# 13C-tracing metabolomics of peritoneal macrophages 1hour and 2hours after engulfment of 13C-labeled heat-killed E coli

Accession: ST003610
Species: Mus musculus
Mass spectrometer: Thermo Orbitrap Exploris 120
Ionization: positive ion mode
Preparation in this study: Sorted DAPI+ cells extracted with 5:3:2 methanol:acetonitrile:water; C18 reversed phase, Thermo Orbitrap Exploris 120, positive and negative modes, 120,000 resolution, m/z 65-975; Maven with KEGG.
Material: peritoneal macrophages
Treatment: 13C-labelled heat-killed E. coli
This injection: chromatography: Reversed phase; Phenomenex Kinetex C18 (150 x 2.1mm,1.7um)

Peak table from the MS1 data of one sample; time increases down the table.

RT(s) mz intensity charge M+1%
133 786.601 1.2e6 1 50
133 280.264 6.8e5 1 18
133 86.953 5.8e5 - -
133 706.539 5.1e5 1 46
133 78.175 5.0e5 - -
133 796.585 4.0e5 - -
133 530.288 2.9e5 - -
133 759.573 2.8e5 - -
133 87.064 2.7e5 - -
133 746.510 2.3e5 1 46
133 320.256 2.3e5 - -
133 78.287 2.2e5 - -
133 754.566 1.7e5 1 27
133 184.073 1.7e5 - -
133 771.611 1.6e5 - -
133 298.274 1.2e5 - -
133 822.638 1.1e5 - -
133 617.933 1.0e5 - -
133 182.009 9.0e4 - -
133 80.504 8.6e4 - -
133 88.290 7.2e4 - -
133 149.023 7.1e4 - -
133 813.618 6.7e4 - -
133 729.563 5.4e4 - -
134 520.340 7.5e5 1 28
134 813.685 5.3e5 - -
134 708.512 2.8e5 1 50
134 407.346 2.2e5 - -
134 778.576 2.0e5 - -
134 718.575 2.0e5 1 49
134 110.522 1.8e5 - -
134 368.425 1.7e5 - -
134 797.626 1.7e5 - -
134 615.455 1.4e5 2 89
134 742.573 1.2e5 - -
134 748.613 1.1e5 - -
134 653.406 1.0e5 2 69
134 675.921 7.3e4 - -
134 542.322 1.6e5 - -
134 838.633 1.3e5 - -
134 399.358 8.8e4 - -
134 360.363 7.5e4 - -
134 504.309 7.2e4 - -
134 655.884 5.9e4 - -
134 631.393 1.3e5 2 64
134 199.169 7.1e4 - -
134 343.212 5.9e4 - -
134 352.793 4.9e5 - -
134 609.380 2.2e5 2 61
134 611.857 1.1e5 2 77
134 502.498 8.6e4 - -
134 755.066 7.0e4 - -
134 819.608 6.4e4 - -
134 702.214 5.9e4 - -
135 587.367 2.6e5 2 58
135 590.346 1.6e5 - -
135 110.522 1.6e5 - -
135 296.258 1.6e5 - -
135 238.217 1.4e5 - -
135 589.844 1.4e5 - -
135 633.871 9.8e4 - -
135 819.068 7.2e4 2 89
135 450.355 6.2e4 - -
135 389.727 5.5e4 - -
135 567.831 1.6e5 2 68
135 449.327 1.2e5 2 56
135 471.340 9.4e4 - -
135 782.617 7.5e4 - -
135 703.614 6.2e4 - -
135 543.340 4.0e5 2 59
135 565.353 3.5e5 2 79
135 451.805 8.4e4 2 48
135 318.240 8.0e4 - -
135 467.102 6.8e4 - -
135 706.497 6.6e4 - -
135 100.063 6.6e4 - -
135 169.108 6.0e4 - -
136 701.576 2.8e5 1 34
136 545.818 2.5e5 2 61
136 418.748 2.0e5 2 48
136 593.442 1.9e5 2 70
136 523.805 1.9e5 2 89
136 595.920 1.4e5 2 53
136 96.056 7.9e4 - -
136 357.301 5.5e4 - -
136 139.098 5.5e4 - -
136 110.071 1.0e6 - -
136 87.092 9.2e5 - -
136 128.118 8.1e5 1 6
136 126.103 7.7e5 - -
136 101.071 6.9e5 - -
136 97.076 6.5e5 - -
136 111.092 6.3e5 - -
136 140.082 5.9e5 - -
136 521.327 2.7e5 2 59
136 115.050 2.4e5 - -
136 251.128 2.2e5 - -
136 407.183 1.2e5 - -
136 430.259 9.2e4 - -
136 152.082 8.1e4 - -
136 117.066 8.0e4 - -
136 782.608 7.3e4 - -
136 352.291 1.2e6 1 11
136 454.389 2.1e5 1 32
136 499.314 1.9e5 2 60
136 399.764 1.9e5 - -
136 501.792 1.7e5 - -
136 110.522 1.6e5 - -
136 197.154 1.2e5 - -
136 395.363 1.2e5 - -
136 427.314 8.2e4 - -
136 311.164 7.9e4 - -
136 272.222 7.2e4 - -
136 783.070 5.5e4 - -
136 80.618 5.3e4 - -
136 700.573 6.7e5 - -
136 209.154 1.5e5 - -
136 470.369 6.4e4 - -
136 815.636 5.9e4 - -
136 445.120 5.9e4 - -
137 732.555 1.1e6 - -
137 722.555 3.8e5 1 49
137 793.594 2.1e5 - -
137 342.337 1.9e5 - -
137 706.584 1.5e5 - -
137 462.298 1.2e5 - -
137 442.259 1.0e5 - -
137 820.526 9.1e4 - -
137 414.228 7.7e4 - -
137 892.543 7.2e4 - -
137 796.078 5.5e4 - -
137 447.347 5.4e4 - -
137 400.764 1.7e5 - -
137 728.560 9.3e4 - -
137 382.316 9.1e4 - -
137 387.272 8.0e4 - -
137 419.183 7.6e4 - -
137 368.352 7.3e4 - -
137 848.515 6.5e4 - -
137 205.017 6.1e4 - -
137 118.528 5.7e4 - -
137 136.087 2.6e5 - -
137 200.201 1.5e5 - -
137 243.136 1.5e5 - -
137 571.931 1.5e5 - -
137 338.290 1.2e5 - -
137 400.266 9.9e4 - -
137 402.409 7.2e4 - -
137 114.074 7.1e4 - -
137 267.172 3.2e5 - -
137 299.219 1.4e5 - -
137 277.237 9.8e4 - -
137 804.490 7.4e4 - -
137 321.264 7.1e4 - -
137 294.264 6.7e4 - -
137 183.124 6.3e4 - -
137 289.154 5.5e4 - -
138 430.389 6.5e5 1 29
138 733.558 4.8e5 - -
138 792.591 3.8e5 - -
138 835.605 1.2e5 - -
138 625.335 1.1e5 - -
138 344.791 1.0e5 - -
138 353.299 9.5e4 - -
138 401.266 9.0e4 - -
138 219.195 7.8e4 - -
138 89.008 6.9e4 - -
138 510.392 6.2e4 - -
138 235.169 4.1e5 - -
138 571.429 2.5e5 - -
138 573.907 1.3e5 2 57
138 779.578 1.3e5 - -
138 241.177 8.8e4 - -
138 570.356 7.5e4 - -
138 716.438 7.5e4 - -
138 703.613 7.4e4 - -
138 760.463 7.1e4 - -
138 134.071 6.0e4 - -
138 530.324 5.2e5 1 31
138 288.199 3.4e5 1 26
138 429.792 8.0e4 - -
138 249.185 1.1e5 - -
138 204.138 9.7e4 - -
138 755.067 6.7e4 - -
139 300.290 1.4e5 - -
139 552.306 8.0e4 - -
139 283.282 9.6e4 - -
139 482.324 5.8e4 - -
139 97.076 1.2e6 - -
139 110.071 1.1e6 1 6
139 111.092 9.7e5 - -
139 101.071 9.4e5 - -
139 112.087 8.5e5 - -
139 163.098 5.3e5 - -
139 101.035 5.3e5 - -
139 122.071 5.0e5 - -
139 298.274 4.5e5 1 20
139 99.092 4.5e5 - -
139 113.108 4.5e5 - -
139 138.103 3.8e5 - -
139 162.104 3.5e5 - -
139 169.145 2.9e5 - -
139 95.061 2.6e5 - -
139 834.602 2.2e5 - -
139 181.145 2.2e5 - -
139 194.140 2.0e5 - -
139 98.072 2.0e5 - -
139 192.124 1.7e5 - -
139 76.039 1.7e5 - -
139 115.087 1.6e5 - -
139 107.061 1.5e5 - -
139 208.156 1.5e5 - -
139 142.134 1.5e5 - -
139 175.098 1.5e5 - -
139 166.134 1.4e5 - -
139 167.093 1.4e5 - -
139 195.160 1.2e5 - -
139 154.098 1.2e5 - -
139 156.150 1.1e5 - -
139 814.574 9.9e4 - -
139 191.129 9.2e4 - -
139 222.171 9.0e4 - -
139 220.156 8.7e4 - -
139 210.171 8.6e4 - -
139 782.532 8.3e4 - -
139 130.134 7.9e4 - -
139 86.060 7.4e4 - -
139 121.064 7.3e4 - -
139 127.123 7.0e4 - -
139 168.113 6.9e4 - -
139 171.160 6.7e4 - -
139 182.140 6.4e4 - -
139 181.108 6.4e4 - -
139 177.077 6.4e4 - -
139 156.113 6.1e4 - -
139 234.171 5.5e4 - -
140 360.363 2.5e5 1 27
140 549.416 1.6e5 2 63
140 322.272 1.5e5 - -
140 754.063 1.5e5 - -
140 365.136 1.4e5 - -
140 282.279 5.5e5 - -
140 794.062 2.1e5 - -
140 209.154 1.6e5 - -
140 704.516 1.3e5 - -
140 808.077 8.3e4 - -
140 306.264 1.0e6 1 17
140 311.219 1.7e5 - -
140 660.490 1.6e5 - -
140 110.522 1.4e5 - -
140 112.520 1.4e5 - -
140 551.894 1.3e5 2 75
140 334.295 1.2e5 - -
140 289.237 9.9e4 - -
140 473.357 7.2e4 - -
140 454.293 6.9e5 1 25
140 421.233 6.4e5 1 20
140 444.309 1.9e5 - -
140 475.363 1.7e5 - -
140 145.122 5.4e4 - -
141 320.256 2.7e5 - -
141 616.463 2.4e5 1 32
141 476.275 1.2e5 - -
141 621.419 8.5e4 - -
141 343.332 7.4e4 - -
141 221.154 1.6e5 - -
141 400.306 6.6e4 - -
141 572.437 3.6e5 1 30
141 577.393 1.1e5 - -
141 405.261 6.6e4 - -
141 361.235 5.6e4 - -
141 528.411 5.6e5 1 31
141 533.366 1.6e5 - -
141 755.067 8.7e4 - -
142 101.035 6.0e5 - -
142 140.082 5.4e5 - -
142 123.079 3.8e5 - -
142 74.060 2.9e5 - -
142 115.050 2.2e5 - -
142 527.403 2.0e5 2 47
142 129.066 2.0e5 - -
142 101.108 1.8e5 - -
142 805.053 1.7e5 - -
142 529.880 1.3e5 2 46
142 782.607 6.0e4 - -
142 110.071 1.1e6 - -
142 97.076 1.1e6 - -
142 111.092 1.1e6 1 6
142 112.087 9.0e5 - -
142 101.071 8.0e5 - -
142 153.113 7.9e5 1 6
142 484.385 6.4e5 1 25
142 167.129 4.9e5 - -
142 113.107 4.8e5 - -
142 99.092 4.7e5 - -
142 151.098 4.5e5 - -
142 138.103 4.2e5 - -
142 155.129 3.9e5 - -
142 165.113 3.5e5 - -
142 140.118 3.4e5 - -
142 152.118 3.3e5 - -
142 114.103 2.9e5 - -
142 149.082 2.9e5 - -
142 154.134 2.2e5 - -
142 150.103 2.0e5 - -
142 179.129 2.0e5 - -
142 489.340 2.0e5 1 31
142 88.076 1.9e5 - -
142 142.134 1.7e5 - -
142 142.098 1.7e5 - -
142 178.109 1.6e5 - -
142 180.124 1.4e5 - -
142 70.065 1.4e5 - -
142 127.087 1.1e5 - -
142 206.140 1.1e5 - -
142 193.145 1.1e5 - -
142 127.123 9.0e4 - -
142 210.171 8.6e4 - -
142 168.150 8.3e4 - -
142 86.097 7.5e4 - -
142 115.123 7.4e4 - -
142 183.160 7.3e4 - -
142 123.092 7.0e4 - -
142 683.925 6.6e4 - -
142 156.077 6.2e4 - -
142 440.358 6.7e5 1 22
142 279.159 5.0e5 1 16
142 445.314 4.1e5 1 26
142 206.166 9.4e4 - -
142 165.077 8.0e4 - -
142 468.390 6.9e4 - -
142 176.106 6.7e4 - -
142 664.391 5.4e4 - -
143 793.562 2.0e5 - -
143 149.023 1.9e5 - -
143 661.411 7.6e4 2 97
143 702.544 5.4e4 - -
143 401.287 6.2e5 1 20
143 396.332 5.8e5 1 25
143 335.279 2.6e5 1 23
143 284.331 2.4e5 - -
143 114.128 1.1e5 - -
143 639.398 1.1e5 2 93
143 424.364 9.9e4 - -
143 641.876 7.9e4 2 70
143 357.261 7.3e5 1 23
143 352.306 5.3e5 1 22
143 308.280 4.3e5 1 16
143 291.253 3.5e5 1 19
143 336.311 2.1e5 - -
143 380.337 1.6e5 - -
143 500.361 1.2e5 2 40
143 619.863 1.1e5 2 78
143 703.543 6.2e4 - -
143 819.607 5.4e4 - -
143 730.538 5.3e4 - -
143 313.235 9.1e5 1 20
143 750.544 5.6e5 1 44
143 480.309 2.9e5 1 30
143 765.054 2.4e5 - -
143 617.385 1.7e5 2 63
143 597.849 1.3e5 2 60
143 502.839 6.7e4 - -
143 796.078 6.5e4 - -
143 779.543 5.8e4 - -
143 806.058 5.6e4 - -
144 595.372 1.7e5 2 91
144 72.081 1.4e5 - -
144 478.348 1.2e5 2 48
144 772.526 1.2e5 1 49
144 480.826 7.8e4 - -
144 505.390 1.9e5 2 44
144 573.359 1.9e5 2 70
144 458.813 1.2e5 - -
144 507.867 1.0e5 2 54
144 575.836 9.6e4 2 77
144 456.335 8.9e4 2 67
144 502.291 7.6e4 - -
144 770.062 5.3e4 - -
144 818.567 1.3e5 - -
144 739.547 8.8e4 - -
144 338.342 8.4e5 1 24
144 89.395 1.1e5 - -
144 280.263 9.1e4 - -
144 436.799 8.7e4 - -
144 762.599 8.6e4 - -
144 551.847 7.0e4 - -
144 769.054 5.5e4 - -
145 553.823 9.6e4 2 71
145 780.590 9.2e4 - -
145 434.322 7.1e4 - -
145 100.063 5.6e4 - -
145 214.180 2.0e5 - -
146 212.165 7.4e4 - -
146 762.557 6.1e4 - -
146 564.296 5.8e4 - -
146 592.327 5.5e4 - -
146 125.071 1.7e5 - -
146 819.573 8.9e4 - -
146 485.854 6.8e4 2 67
